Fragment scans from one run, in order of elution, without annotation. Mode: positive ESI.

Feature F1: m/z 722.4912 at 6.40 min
m/z Height
383.139 7.8
439.202 11.2
440.211 3.9
495.266 19.8
496.263 4.8
551.327 21.9
552.331 11.4
607.389 41.3
608.396 16.7
663.455 100.0
664.458 45.2
665.459 10.6
685.435 17.9
686.443 5.4

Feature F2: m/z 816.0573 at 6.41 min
m/z Height
117.085 3.7
151.087 3.6
206.138 4.5
505.350 6.9
563.378 4.3
564.365 3.1
621.416 3.6
652.583 4.5
719.913 3.5
812.528 3.2
813.072 3.0
813.659 4.2
814.554 20.1
816.062 100.0

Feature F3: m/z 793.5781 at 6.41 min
m/z Height
87.037 29.4
101.092 42.9
108.079 64.7
115.070 51.8
117.086 37.0
137.106 29.7
157.120 39.3
166.124 37.0
175.131 94.7
204.153 54.4
233.174 100.0
262.199 61.4
291.217 60.1
349.254 34.0

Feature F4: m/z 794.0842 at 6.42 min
m/z Height
87.040 21.7
108.082 59.6
115.070 28.1
117.087 46.5
137.103 37.5
157.120 35.0
166.125 36.5
175.133 100.0
195.146 27.1
204.155 45.8
233.176 78.8
262.195 65.4
291.217 39.2
320.243 31.7

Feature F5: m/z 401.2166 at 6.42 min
m/z Height
163.074 10.9
180.066 9.1
338.994 11.1
352.682 100.0
353.181 22.7
353.684 15.6
367.996 20.7
377.212 8.1
377.995 9.6
378.995 8.4
389.707 9.4
390.214 13.1
399.272 8.1
399.309 27.7

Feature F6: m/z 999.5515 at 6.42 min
m/z Height
99.074 2.8
117.088 5.9
137.102 4.4
157.122 2.8
175.130 11.2
195.148 4.2
204.155 3.3
233.173 6.3
262.195 4.7
337.105 100.0
338.110 20.1
425.316 2.5
685.443 10.4
686.439 6.1

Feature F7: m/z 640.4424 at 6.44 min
m/z Height
133.083 7.6
249.114 7.4
264.131 7.1
265.223 7.4
289.043 8.6
337.108 18.0
338.055 7.6
353.304 8.9
601.135 6.9
637.539 12.3
638.330 6.9
638.519 10.8
638.604 6.9
640.446 100.0

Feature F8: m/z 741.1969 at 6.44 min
m/z Height
115.071 26.9
117.085 18.1
149.042 17.5
221.084 20.3
223.059 21.5
281.049 23.5
299.061 100.0
300.064 27.8
359.026 43.6
429.092 61.0
431.082 21.8
503.106 32.4
504.112 33.0
505.113 20.9

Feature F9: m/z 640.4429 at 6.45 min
m/z Height
134.974 7.9
135.087 7.9
143.008 7.6
173.070 7.9
185.130 9.1
224.078 10.0
233.180 11.8
312.297 10.6
323.131 8.2
341.296 7.9
372.310 14.1
596.060 7.9
637.475 11.8
640.444 100.0

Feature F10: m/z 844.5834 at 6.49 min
m/z Height
215.144 8.7
219.170 5.2
233.173 7.3
281.233 5.2
365.134 7.3
664.623 5.2
683.648 8.7
780.894 6.3
838.683 6.1
841.704 7.0
842.081 6.5
842.246 5.3
842.593 14.4
844.578 100.0

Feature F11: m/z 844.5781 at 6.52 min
m/z Height
81.025 2.8
210.002 2.5
349.141 2.5
365.128 4.3
398.278 3.0
563.393 2.8
574.729 3.2
593.539 2.5
837.536 2.7
841.542 2.6
841.589 5.0
841.662 4.6
842.118 3.0
844.581 100.0

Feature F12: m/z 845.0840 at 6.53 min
m/z Height
117.090 4.5
175.131 3.8
186.124 6.2
244.167 4.0
389.270 3.7
447.299 4.7
563.388 6.1
841.532 4.2
841.587 5.2
841.665 4.7
842.107 4.8
843.115 4.8
843.574 25.9
845.083 100.0

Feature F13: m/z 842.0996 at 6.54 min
m/z Height
117.090 63.8
175.132 73.9
186.121 78.3
206.130 49.3
313.978 49.3
322.214 49.3
447.286 69.6
505.335 73.9
563.381 75.4
604.897 47.8
621.401 88.4
839.566 47.8
840.290 78.3
842.109 100.0

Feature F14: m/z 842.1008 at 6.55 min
m/z Height
117.085 39.0
157.119 48.0
273.208 40.0
389.243 49.0
525.370 49.0
563.383 42.0
619.421 58.0
680.447 38.0
726.471 38.0
796.536 38.0
833.602 43.0
839.598 39.0
839.674 42.0
842.099 100.0

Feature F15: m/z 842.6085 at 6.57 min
m/z Height
83.070 77.8
243.090 80.0
273.181 88.9
320.739 77.8
335.223 77.8
495.308 91.1
563.390 77.8
691.020 77.8
738.488 77.8
778.836 75.6
795.547 93.3
839.626 100.0
839.663 95.6
839.792 77.8

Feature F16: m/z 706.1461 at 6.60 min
m/z Height
157.120 4.5
175.135 3.6
251.039 3.7
270.883 4.7
309.228 4.2
320.173 5.2
337.104 5.5
351.229 4.1
365.091 4.2
365.137 100.0
366.135 17.9
367.147 4.8
391.180 5.0
706.145 20.1

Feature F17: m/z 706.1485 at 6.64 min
m/z Height
195.140 4.4
204.149 4.4
213.116 5.0
233.174 5.8
337.111 5.7
357.157 4.4
365.094 4.9
365.135 100.0
365.188 4.4
366.149 14.5
465.798 4.5
624.359 4.4
703.487 4.9
706.149 49.1

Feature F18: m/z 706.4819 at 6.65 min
m/z Height
99.076 10.6
115.072 10.6
213.793 5.7
215.143 9.6
233.112 4.5
249.078 5.4
365.136 100.0
366.136 27.7
367.139 4.7
538.037 5.0
670.461 7.5
704.510 9.8
704.817 5.0
706.486 61.0

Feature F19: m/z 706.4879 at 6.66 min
m/z Height
99.078 10.3
108.083 6.3
117.089 7.7
175.131 5.1
186.121 6.7
195.145 5.0
204.156 5.0
267.173 4.3
363.911 4.3
365.136 100.0
366.138 28.5
704.486 5.3
704.822 6.4
706.481 68.4

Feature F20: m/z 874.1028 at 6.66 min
m/z Height
217.102 13.8
311.249 11.8
337.116 8.3
345.240 8.1
367.112 7.8
438.299 9.8
473.056 7.6
621.444 11.8
669.758 7.8
729.643 10.6
790.055 8.3
852.538 8.1
871.083 12.1
874.104 100.0

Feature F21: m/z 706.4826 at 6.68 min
m/z Height
108.083 10.8
115.075 6.4
117.087 6.6
155.073 5.7
157.124 4.8
166.126 6.9
175.125 5.2
214.143 5.2
232.170 4.8
365.135 100.0
366.139 24.8
367.147 8.1
703.408 5.5
706.482 88.5

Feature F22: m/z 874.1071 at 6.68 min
m/z Height
181.114 5.4
186.121 5.7
235.153 4.6
309.288 4.7
679.462 6.6
758.266 5.2
789.379 5.1
853.596 7.9
870.105 4.7
870.691 5.5
871.165 5.1
872.131 9.0
872.573 21.3
874.107 100.0

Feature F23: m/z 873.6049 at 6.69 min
m/z Height
157.105 4.2
186.127 4.9
423.195 3.7
448.812 4.2
795.541 4.0
813.921 3.5
815.547 3.5
869.593 3.7
870.116 6.1
870.672 3.5
871.133 10.0
871.618 8.4
872.101 4.2
873.599 100.0

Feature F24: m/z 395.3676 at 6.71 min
m/z Height
81.066 11.2
109.093 6.8
119.082 9.5
163.145 10.3
177.172 7.9
199.155 7.9
215.179 9.5
267.085 7.5
289.288 8.3
337.107 12.8
337.136 7.3
393.214 12.2
393.256 8.5
395.368 100.0

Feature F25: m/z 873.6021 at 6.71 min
m/z Height
137.100 2.2
233.178 3.5
286.858 2.2
331.730 2.2
447.298 2.2
514.353 2.4
621.421 2.3
679.473 3.3
737.506 2.7
869.663 2.2
871.127 7.0
871.620 9.5
872.064 2.2
873.602 100.0

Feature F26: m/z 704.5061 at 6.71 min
m/z Height
166.126 6.8
215.143 6.6
223.119 9.0
233.169 7.0
251.813 8.2
261.168 6.8
344.906 7.0
365.137 100.0
366.143 19.1
389.267 6.6
414.747 7.0
487.313 6.8
618.506 7.6
701.489 10.4

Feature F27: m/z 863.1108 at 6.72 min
m/z Height
145.119 100.0
175.130 37.0
186.121 80.3
215.144 85.7
233.177 33.8
244.165 97.0
273.186 80.8
302.207 68.1
447.298 40.6
563.366 53.0
621.423 50.0
737.499 49.5
859.076 35.4
859.579 36.5

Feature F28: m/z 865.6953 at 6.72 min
m/z Height
117.088 58.9
145.119 100.0
175.131 36.6
186.121 35.2
215.146 49.9
233.177 40.8
244.158 36.6
273.182 46.3
447.292 37.2
505.328 35.8
563.380 34.6
621.421 55.4
679.458 55.4
795.541 45.2

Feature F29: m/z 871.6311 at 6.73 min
m/z Height
175.131 58.4
186.125 100.0
215.141 74.0
243.118 41.5
286.853 38.9
326.185 42.8
384.794 37.6
527.203 44.1
622.429 46.7
623.437 38.9
679.463 45.5
795.549 53.2
854.457 51.9
861.747 49.3

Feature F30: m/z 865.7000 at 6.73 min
m/z Height
101.091 21.8
117.088 19.3
145.120 100.0
157.120 20.4
186.125 33.8
215.143 22.7
244.164 37.6
273.188 31.2
302.207 22.6
331.229 16.9
447.291 21.9
505.332 21.8
563.375 17.2
621.426 34.3

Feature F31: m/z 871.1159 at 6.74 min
m/z Height
145.120 66.7
157.100 47.2
186.125 50.0
218.177 51.4
273.208 44.4
281.247 44.4
563.364 65.3
563.536 45.8
581.439 44.4
679.483 48.6
739.469 59.7
750.816 47.2
867.684 45.8
871.120 100.0

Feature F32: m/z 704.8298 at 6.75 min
m/z Height
101.094 9.4
108.078 6.9
175.131 13.4
232.116 6.6
261.121 7.1
337.107 8.0
365.135 100.0
366.138 19.6
418.288 5.9
481.233 5.5
499.690 6.8
699.509 5.6
701.507 7.2
702.548 6.6

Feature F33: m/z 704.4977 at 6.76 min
m/z Height
99.075 6.2
115.071 8.6
175.131 8.5
213.120 6.2
233.172 15.8
247.829 6.4
319.178 5.2
365.137 100.0
366.135 15.1
409.276 5.2
531.829 6.0
563.380 6.0
697.822 5.3
704.489 6.1

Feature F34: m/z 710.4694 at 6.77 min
m/z Height
117.092 8.5
137.102 6.0
175.130 7.5
337.103 7.2
365.136 100.0
366.137 21.4
505.329 5.5
621.418 5.3
706.483 30.7
706.816 55.2
707.146 43.0
707.484 25.5
707.536 6.0
707.828 7.6

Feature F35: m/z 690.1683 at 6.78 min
m/z Height
81.026 30.6
108.081 64.6
115.072 39.4
117.086 78.8
166.126 100.0
175.130 69.3
186.122 43.8
195.146 56.5
195.803 41.1
215.151 57.6
233.171 56.9
273.185 45.8
389.250 52.9
447.293 30.6

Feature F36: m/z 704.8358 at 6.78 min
m/z Height
99.079 9.3
108.081 11.6
175.126 13.5
193.773 16.2
233.178 8.0
271.177 10.2
273.177 11.8
283.267 8.5
332.232 8.0
344.892 8.9
365.136 100.0
366.138 25.6
640.396 8.0
701.483 12.5

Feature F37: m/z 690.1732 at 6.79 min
m/z Height
99.076 38.5
101.092 27.3
108.081 98.5
117.087 100.0
137.104 60.6
166.127 44.4
175.131 83.3
195.148 29.2
195.803 25.8
215.146 46.2
233.175 46.2
273.192 40.6
291.214 27.1
447.290 26.7

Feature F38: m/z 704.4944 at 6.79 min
m/z Height
83.080 7.8
108.080 14.8
117.088 9.7
194.100 7.7
233.167 9.9
261.127 7.3
262.144 9.0
283.259 11.7
291.223 9.7
365.136 100.0
366.137 23.0
387.225 6.4
415.239 9.7
447.128 7.5

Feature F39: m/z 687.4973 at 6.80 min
m/z Height
99.076 30.8
108.081 68.6
115.072 30.8
117.087 96.2
137.104 83.7
157.120 18.0
166.124 30.3
175.130 100.0
186.125 16.1
233.176 51.5
262.192 14.7
291.216 18.6
447.287 16.5
685.429 34.1

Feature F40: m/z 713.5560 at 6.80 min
m/z Height
117.090 21.9
175.131 15.7
195.807 9.6
215.138 9.9
505.344 8.6
506.325 14.2
621.411 9.2
679.460 8.8
710.128 13.7
710.480 10.5
711.484 12.0
711.573 50.6
711.814 13.7
713.553 100.0

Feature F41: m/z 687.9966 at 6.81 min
m/z Height
87.039 24.6
99.075 25.0
101.093 22.9
108.082 86.8
117.087 88.1
137.105 78.1
166.126 27.0
175.131 100.0
195.803 24.0
233.177 42.7
291.217 25.3
447.297 22.3
679.454 24.8
685.436 26.8

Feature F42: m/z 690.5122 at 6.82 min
m/z Height
81.028 45.8
108.081 100.0
117.087 95.4
137.102 99.7
157.101 34.6
157.120 35.6
166.124 70.3
175.129 66.4
186.123 47.4
195.803 37.9
215.150 99.4
233.172 47.4
273.187 35.6
621.423 39.9

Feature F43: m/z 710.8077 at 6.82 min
m/z Height
117.085 18.7
174.075 14.1
186.130 11.2
215.147 11.9
227.188 9.7
365.137 100.0
366.141 35.3
367.143 15.2
621.429 9.5
706.814 39.6
707.147 89.8
707.490 63.9
707.839 12.3
708.603 15.9

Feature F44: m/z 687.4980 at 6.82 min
m/z Height
87.039 19.4
99.076 40.5
108.082 61.1
115.072 46.3
117.088 96.8
118.089 19.0
137.103 36.7
157.123 24.4
166.126 29.2
175.131 100.0
195.149 22.9
233.175 74.7
407.300 21.6
685.439 38.5

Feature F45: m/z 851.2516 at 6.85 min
m/z Height
99.075 18.0
117.089 19.4
175.129 19.6
233.173 19.9
291.224 18.6
299.063 18.3
355.071 29.4
371.100 100.0
372.100 21.5
373.101 22.5
429.083 17.5
445.115 21.0
447.116 18.8
851.246 19.6

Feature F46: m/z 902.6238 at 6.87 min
m/z Height
99.074 6.9
117.087 5.3
303.716 6.7
365.136 7.4
486.306 6.1
520.303 5.3
550.501 6.2
603.039 5.4
899.134 6.2
899.682 8.7
900.137 9.8
900.452 5.3
900.641 14.4
902.621 100.0

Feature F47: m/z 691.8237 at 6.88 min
m/z Height
99.077 30.6
108.082 100.0
117.086 59.6
157.104 26.2
166.126 70.1
175.130 67.6
186.121 26.2
195.149 30.2
195.804 34.9
215.143 31.2
233.173 38.3
291.217 25.9
448.300 34.3
505.338 42.3

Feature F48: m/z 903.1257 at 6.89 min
m/z Height
117.089 4.7
175.133 7.0
235.171 4.3
302.205 6.7
337.106 6.8
433.320 4.4
814.989 4.8
899.652 4.3
900.148 11.5
900.616 4.5
900.667 7.6
901.133 7.8
901.605 25.4
903.125 100.0

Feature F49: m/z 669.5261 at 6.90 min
m/z Height
121.019 7.9
184.942 10.4
226.116 8.2
234.949 10.4
309.276 7.9
365.144 21.5
381.187 9.0
409.195 9.6
609.399 9.6
652.615 7.9
666.582 7.9
666.651 9.9
667.528 10.7
669.524 100.0

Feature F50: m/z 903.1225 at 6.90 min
m/z Height
117.087 4.7
175.142 3.4
194.136 3.5
238.095 2.8
499.347 2.9
509.321 3.2
621.421 3.0
679.455 4.2
807.557 3.6
900.140 5.8
900.664 11.0
901.160 3.8
901.615 16.6
903.123 100.0

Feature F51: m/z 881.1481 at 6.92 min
m/z Height
99.075 34.6
108.081 41.1
115.072 39.4
117.086 59.4
137.102 42.4
159.135 33.1
166.125 26.8
175.132 65.4
204.154 31.3
217.103 33.3
233.174 100.0
262.194 49.4
291.214 48.4
407.304 24.8

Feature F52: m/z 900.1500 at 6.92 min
m/z Height
99.074 59.5
186.964 46.4
217.093 38.1
273.183 64.3
283.259 38.1
502.303 45.2
522.948 40.5
534.367 41.7
537.495 50.0
853.591 42.8
889.275 38.1
893.811 40.5
897.178 41.7
900.144 100.0

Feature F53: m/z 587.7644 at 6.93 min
m/z Height
87.039 16.5
99.076 24.2
108.082 39.7
109.097 16.8
117.088 58.7
137.104 22.4
157.126 14.6
166.125 18.9
175.132 39.7
233.169 22.4
475.993 14.6
558.010 40.7
558.047 14.9
586.050 100.0

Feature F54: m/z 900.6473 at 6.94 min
m/z Height
175.135 100.0
186.128 46.5
244.170 46.5
255.207 39.4
291.215 66.2
339.723 36.6
356.204 36.6
386.726 42.3
389.276 42.3
427.357 42.3
563.518 40.8
621.444 52.1
706.154 46.5
854.595 43.7

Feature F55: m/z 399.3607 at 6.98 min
m/z Height
109.064 20.4
299.162 28.0
306.982 23.0
327.991 24.7
347.990 43.8
357.995 24.0
367.999 20.4
368.999 23.4
377.003 25.3
378.001 100.0
378.997 15.8
381.363 17.8
397.301 21.1
399.366 59.2

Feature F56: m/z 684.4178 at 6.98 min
m/z Height
99.075 35.0
108.080 83.0
117.087 100.0
157.121 22.0
175.132 81.3
233.177 71.0
291.216 31.0
367.144 37.7
513.258 26.0
514.255 25.7
569.327 35.7
625.381 77.7
626.383 63.3
681.558 68.7

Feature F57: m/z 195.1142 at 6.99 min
m/z Height
89.055 100.0
96.046 6.5
98.054 10.5
107.067 15.5
133.082 40.9
134.105 5.3
135.043 5.6
139.112 9.6
152.939 10.8
153.100 8.1
153.957 6.2
166.999 6.2
170.943 14.9
176.070 6.8

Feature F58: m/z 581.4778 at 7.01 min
m/z Height
75.040 5.9
209.080 5.5
267.156 14.1
299.085 5.7
337.107 19.4
372.355 5.9
412.374 9.1
558.024 8.2
559.208 7.5
578.669 6.2
579.506 15.3
579.583 6.0
579.661 9.3
581.475 100.0

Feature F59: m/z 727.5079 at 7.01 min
m/z Height
101.091 5.8
117.089 7.3
262.197 8.1
273.183 6.1
471.270 8.3
664.454 7.6
665.459 10.2
685.442 10.2
686.439 8.3
724.458 7.6
725.496 31.5
725.584 100.0
725.824 10.0
727.503 29.5

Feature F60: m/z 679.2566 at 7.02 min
m/z Height
117.088 2.6
118.091 2.2
337.105 45.8
338.106 8.4
365.136 100.0
366.137 24.6
367.149 2.3

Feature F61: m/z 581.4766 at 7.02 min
m/z Height
206.014 6.0
282.276 7.1
302.100 6.0
337.098 5.8
371.120 5.8
393.428 6.4
395.376 9.4
411.367 13.3
464.244 5.8
524.287 9.6
578.663 14.6
579.490 9.4
579.534 13.1
581.476 100.0

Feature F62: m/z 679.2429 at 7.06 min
m/z Height
283.252 3.2
337.104 55.3
338.107 9.5
365.137 100.0
366.136 22.9
367.154 2.6
677.477 2.3

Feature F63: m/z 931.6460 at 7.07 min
m/z Height
117.096 10.8
220.158 9.3
225.041 8.7
302.710 9.0
447.298 11.1
507.441 8.5
540.732 9.9
542.378 9.3
603.538 8.5
855.242 11.1
922.822 9.6
928.961 12.5
929.165 20.7
931.643 100.0

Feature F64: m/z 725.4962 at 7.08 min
m/z Height
328.188 21.6
343.180 12.7
439.208 11.4
495.261 25.9
551.334 35.5
552.333 21.3
607.379 25.9
608.391 17.9
663.454 40.1
664.457 28.1
722.475 11.1
723.520 11.1
723.573 25.0
725.504 100.0

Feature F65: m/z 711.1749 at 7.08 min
m/z Height
108.085 25.1
115.072 44.0
117.084 14.5
215.160 18.6
243.091 13.5
262.205 15.7
273.194 16.7
336.246 13.8
365.136 100.0
366.141 76.4
707.491 23.9
707.579 39.9
708.591 23.9
709.594 17.9

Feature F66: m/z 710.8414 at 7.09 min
m/z Height
117.087 16.2
137.103 15.7
175.137 10.2
195.146 15.0
244.163 9.9
253.847 11.1
365.136 100.0
366.139 43.3
367.141 18.9
447.295 9.7
707.135 9.9
707.495 9.2
707.564 16.9
708.533 14.5

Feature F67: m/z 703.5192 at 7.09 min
m/z Height
87.041 11.7
99.111 12.9
108.081 47.1
115.076 8.3
117.087 67.3
119.091 8.0
137.098 8.0
157.119 9.2
175.131 25.0
195.144 8.7
283.262 12.2
337.087 8.0
365.138 100.0
700.281 7.8

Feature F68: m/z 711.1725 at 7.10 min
m/z Height
108.082 18.1
115.070 22.9
117.088 31.7
137.105 20.5
166.124 19.1
190.075 16.7
215.151 22.2
233.173 29.7
365.135 100.0
366.142 48.1
447.302 21.8
505.343 17.7
707.590 42.0
708.577 21.2

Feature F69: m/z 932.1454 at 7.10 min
m/z Height
115.965 3.6
232.289 4.0
233.197 4.6
346.027 4.1
429.410 4.4
476.849 3.6
582.412 4.4
908.639 3.9
929.170 9.1
929.634 6.9
929.679 7.9
930.158 7.0
930.642 7.3
932.146 100.0

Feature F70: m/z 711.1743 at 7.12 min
m/z Height
99.076 19.5
101.093 15.0
108.082 18.6
117.085 20.2
157.119 21.8
175.134 19.3
186.118 20.2
337.094 14.5
365.135 100.0
366.145 58.9
447.293 17.7
707.587 46.5
708.585 23.1
709.593 32.9

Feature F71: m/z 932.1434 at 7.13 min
m/z Height
81.064 3.8
175.139 3.4
309.136 4.0
418.307 3.9
505.333 3.4
534.394 4.0
592.921 4.4
622.426 4.9
737.504 5.0
929.165 8.5
929.679 15.3
930.161 9.7
930.625 6.2
932.145 100.0

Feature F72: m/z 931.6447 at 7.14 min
m/z Height
157.105 2.5
175.131 2.5
302.707 4.3
318.180 2.3
331.249 3.0
352.214 2.6
505.343 2.6
563.373 3.3
564.373 2.2
894.084 2.2
900.906 2.3
929.166 12.1
929.663 9.7
931.644 100.0

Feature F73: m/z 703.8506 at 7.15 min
m/z Height
79.063 10.2
101.091 11.4
108.083 16.5
115.071 19.9
117.088 51.4
137.104 14.1
166.126 20.3
175.129 34.5
233.174 31.1
283.258 15.5
291.212 16.5
365.138 100.0
366.143 21.7
701.105 12.6

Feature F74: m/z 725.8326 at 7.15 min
m/z Height
206.137 14.4
273.179 12.9
331.202 11.1
344.895 12.3
360.244 16.2
365.138 10.3
496.276 14.9
551.327 15.9
607.392 30.6
663.451 38.8
664.464 24.9
685.424 22.1
723.576 13.6
725.826 100.0

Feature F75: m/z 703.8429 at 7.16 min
m/z Height
99.076 10.9
108.082 20.7
115.070 8.3
117.087 72.0
137.094 10.0
157.117 7.0
175.130 37.6
195.148 11.2
233.173 15.7
262.195 10.0
365.133 100.0
366.129 9.7
473.343 6.7
483.349 12.5

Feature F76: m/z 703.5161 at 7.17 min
m/z Height
87.037 15.8
99.076 27.4
101.090 17.2
108.081 65.1
117.087 59.0
137.104 45.0
157.116 17.2
166.126 36.5
175.131 100.0
233.174 40.1
291.211 26.7
365.136 86.3
461.256 11.8
484.353 11.6

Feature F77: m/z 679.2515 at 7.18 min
m/z Height
263.029 2.1
283.262 4.4
337.106 46.0
338.101 5.6
339.109 3.0
365.076 2.3
365.136 100.0
366.139 23.8
660.047 2.0

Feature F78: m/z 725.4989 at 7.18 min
m/z Height
101.092 8.9
108.080 11.5
157.122 12.1
174.070 7.8
175.133 10.2
186.125 8.4
496.273 10.3
551.333 15.0
607.403 8.2
608.389 10.7
663.454 26.2
664.462 12.1
685.438 21.3
725.496 100.0

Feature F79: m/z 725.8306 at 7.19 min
m/z Height
115.073 7.2
117.085 11.5
213.122 10.2
309.265 7.4
319.182 8.4
467.306 7.2
551.326 7.8
607.391 18.4
663.468 15.6
664.449 13.9
686.453 9.2
723.866 7.5
724.167 10.4
725.832 100.0

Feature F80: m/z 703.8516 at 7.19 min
m/z Height
108.082 17.4
115.074 15.9
117.087 51.2
166.126 21.8
175.132 24.8
195.149 16.4
197.037 11.5
204.152 10.8
224.170 10.5
291.212 18.1
309.281 17.2
365.133 100.0
366.139 33.8
370.366 13.7

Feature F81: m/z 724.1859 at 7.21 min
m/z Height
108.079 23.7
117.086 20.8
175.135 21.2
252.141 25.7
495.264 32.8
551.321 28.2
607.390 40.3
608.382 35.7
613.411 21.2
663.456 100.0
664.470 36.1
685.431 22.4
686.440 24.1
724.184 20.3

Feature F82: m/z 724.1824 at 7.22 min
m/z Height
101.093 35.0
271.203 25.7
283.265 29.5
438.286 41.5
525.353 29.5
551.338 47.5
603.909 25.1
607.391 66.1
608.412 25.7
663.448 100.0
664.468 39.9
665.460 27.3
685.438 63.4
721.576 22.4

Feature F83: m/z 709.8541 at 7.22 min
m/z Height
99.076 10.8
108.083 12.7
117.087 12.4
137.104 8.1
166.128 12.1
175.133 11.0
186.123 13.2
195.801 8.5
215.145 7.0
253.855 9.1
365.136 100.0
366.141 15.6
367.147 8.0
707.571 16.8

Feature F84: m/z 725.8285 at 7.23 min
m/z Height
117.088 22.9
175.133 15.1
233.178 11.2
325.212 6.9
357.195 7.0
383.144 8.1
495.263 7.8
525.858 9.9
551.329 7.4
607.395 7.2
663.456 20.7
664.448 17.2
724.184 9.7
725.827 100.0

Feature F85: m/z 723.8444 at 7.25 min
m/z Height
81.065 29.3
101.092 27.0
175.093 26.6
175.129 39.6
213.116 25.5
233.170 42.2
325.218 28.1
525.845 29.3
607.390 37.3
608.396 29.3
663.449 100.0
664.454 49.0
665.463 36.5
721.601 36.9

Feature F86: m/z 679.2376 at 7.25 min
m/z Height
185.065 2.1
283.263 5.6
337.104 41.0
338.109 5.4
365.137 100.0
366.139 28.8
367.143 3.0

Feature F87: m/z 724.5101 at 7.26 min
m/z Height
87.039 20.5
117.089 44.3
118.093 21.8
175.131 56.7
233.170 25.2
290.155 22.5
305.874 19.5
329.176 20.5
563.396 22.5
607.396 28.5
608.403 28.2
663.458 100.0
664.455 67.8
679.445 22.1

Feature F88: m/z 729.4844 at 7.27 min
m/z Height
137.105 3.5
159.135 4.9
213.122 3.3
365.144 3.6
686.445 4.3
725.500 26.5
725.570 4.6
725.827 100.0
726.164 88.6
726.505 45.3
726.832 24.0
727.167 4.8
727.486 4.5
729.475 6.8

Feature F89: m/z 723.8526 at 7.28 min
m/z Height
79.058 29.4
117.088 36.3
157.119 33.1
175.130 55.6
193.770 62.5
233.178 66.3
248.160 29.4
261.136 33.1
331.202 45.0
551.322 30.6
597.315 29.4
607.390 44.4
663.449 100.0
664.460 66.9

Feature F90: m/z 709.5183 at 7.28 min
m/z Height
87.036 7.1
99.078 9.3
108.080 11.0
117.087 24.4
137.103 14.0
166.126 10.7
186.126 6.9
302.210 7.4
365.136 100.0
366.139 17.4
447.291 8.6
563.379 6.9
707.517 7.1
707.582 28.8

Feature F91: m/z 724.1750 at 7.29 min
m/z Height
99.073 25.0
175.131 31.9
193.782 40.3
195.149 24.2
213.117 26.2
233.176 40.7
247.827 23.8
495.262 24.2
551.327 50.8
563.383 34.3
607.381 52.8
663.451 100.0
664.457 47.2
724.175 64.5

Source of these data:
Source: Homo sapiens
Instrument: maXis
Clinical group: healthy
Material: skin
Dataset: DrugMetabolism
Keywords: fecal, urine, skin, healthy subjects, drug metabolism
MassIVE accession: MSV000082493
